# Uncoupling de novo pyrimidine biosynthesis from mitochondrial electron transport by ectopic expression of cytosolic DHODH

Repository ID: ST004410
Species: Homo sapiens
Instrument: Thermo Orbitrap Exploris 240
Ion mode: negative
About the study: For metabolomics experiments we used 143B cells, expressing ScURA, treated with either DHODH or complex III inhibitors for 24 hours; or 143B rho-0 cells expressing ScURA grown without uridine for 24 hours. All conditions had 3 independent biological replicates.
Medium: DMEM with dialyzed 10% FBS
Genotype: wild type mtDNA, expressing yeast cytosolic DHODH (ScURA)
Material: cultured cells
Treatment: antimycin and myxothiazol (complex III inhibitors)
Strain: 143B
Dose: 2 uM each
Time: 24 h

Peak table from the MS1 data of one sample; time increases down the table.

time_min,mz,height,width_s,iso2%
14.55,686.292,3.1e5,11,-
14.56,897.703,1.6e6,11,-
14.56,813.734,1.5e6,12,-
14.56,387.878,1.3e6,9,-
14.56,711.433,1.2e6,3,-
14.56,340.881,1.1e6,17,-
14.56,271.938,1.1e6,11,-
14.56,60.759,1.1e6,10,-
14.56,817.397,9.7e5,15,-
14.56,790.072,9.5e5,13,-
14.56,767.748,9.2e5,13,-
14.56,70.311,8.3e5,11,-
14.56,878.209,8.3e5,12,-
14.56,760.094,8.0e5,9,-
14.56,774.749,8.0e5,11,-
14.56,769.770,7.6e5,16,-
14.56,704.106,6.5e5,10,-
14.56,298.906,5.7e5,13,-
14.56,747.089,4.6e5,10,-
14.56,85.750,3.9e5,11,-
14.58,780.761,1.2e6,6,-
14.58,145.984,1.1e6,21,-
14.58,400.883,9.8e5,6,-
14.58,855.725,9.6e5,13,-
14.58,895.367,9.2e5,12,-
14.58,684.108,9.0e5,16,-
14.58,752.767,7.6e5,9,-
14.58,311.930,6.5e5,11,-
14.58,83.725,5.8e5,7,-
14.58,349.389,4.5e5,7,-
14.60,393.863,1.4e6,22,-
14.60,226.862,1.2e6,20,-
14.60,228.939,1.0e6,19,-
14.60,674.797,9.5e5,7,-
14.60,692.781,8.2e5,16,-
14.60,270.929,7.8e5,20,-
14.60,188.937,7.3e5,20,-
14.60,761.253,6.6e5,7,-
14.60,162.964,6.4e5,7,-
14.60,838.724,5.1e5,12,-
14.60,643.448,4.3e5,8,-
14.61,792.241,1.7e6,16,-
14.61,163.963,1.5e6,14,-
14.61,228.926,9.5e5,14,-
14.61,803.069,8.2e5,15,-
14.61,86.975,7.3e5,13,-
14.61,73.726,2.5e5,7,-
14.63,446.845,1.3e6,17,-
14.63,62.202,6.4e5,4,-
14.63,342.895,6.1e5,23,-
14.63,82.975,5.2e5,21,-
14.63,82.975,5.1e5,20,-
14.63,287.899,5.0e5,10,-
14.63,208.954,4.4e5,25,-
14.63,124.002,2.8e5,9,-
14.64,874.046,5.9e5,11,-
14.64,674.267,4.8e5,7,-
14.64,724.085,4.3e5,7,-
14.66,178.934,1.4e6,6,-
14.66,189.943,1.0e6,20,-
14.66,832.712,8.0e5,6,-
14.66,852.707,7.0e5,4,-
14.66,123.971,5.1e5,20,-
14.66,218.921,5.1e5,37,-
14.66,621.285,3.8e5,6,-
14.66,167.961,3.3e5,13,-
14.66,514.818,3.0e5,5,-
14.66,885.695,2.3e5,6,-
14.67,726.747,1.7e6,7,-
14.67,640.779,1.6e6,7,-
14.67,746.743,1.1e6,7,-
14.67,91.022,6.7e5,101,-
14.67,694.263,6.0e5,4,-
14.67,727.249,5.3e5,6,-
14.67,186.972,3.8e5,7,-
14.69,587.797,1.3e6,6,-
14.69,779.730,1.0e6,7,-
14.69,662.775,7.7e5,7,-
14.69,799.726,7.0e5,7,-
14.69,534.815,6.1e5,7,-
14.69,737.417,5.3e5,7,-
14.69,376.370,4.7e5,4,-
14.69,609.792,4.4e5,5,-
14.69,98.025,2.8e5,14,-
14.69,496.826,2.3e5,6,-
14.69,322.887,1.6e5,5,-
14.70,734.735,1.5e6,6,-
14.70,461.837,1.4e6,6,-
14.70,182.931,1.1e6,4,-
14.70,701.748,9.9e5,6,-
14.70,342.882,9.9e5,9,-
14.70,681.752,9.8e5,7,-
14.70,754.731,6.8e5,5,-
14.70,409.356,4.9e5,8,-
14.70,401.850,4.6e5,5,-
14.70,381.854,3.9e5,5,-
14.70,595.784,3.9e5,7,-
14.70,768.738,3.7e5,7,-
14.70,646.765,3.1e5,4,-
14.70,617.779,3.1e5,4,-
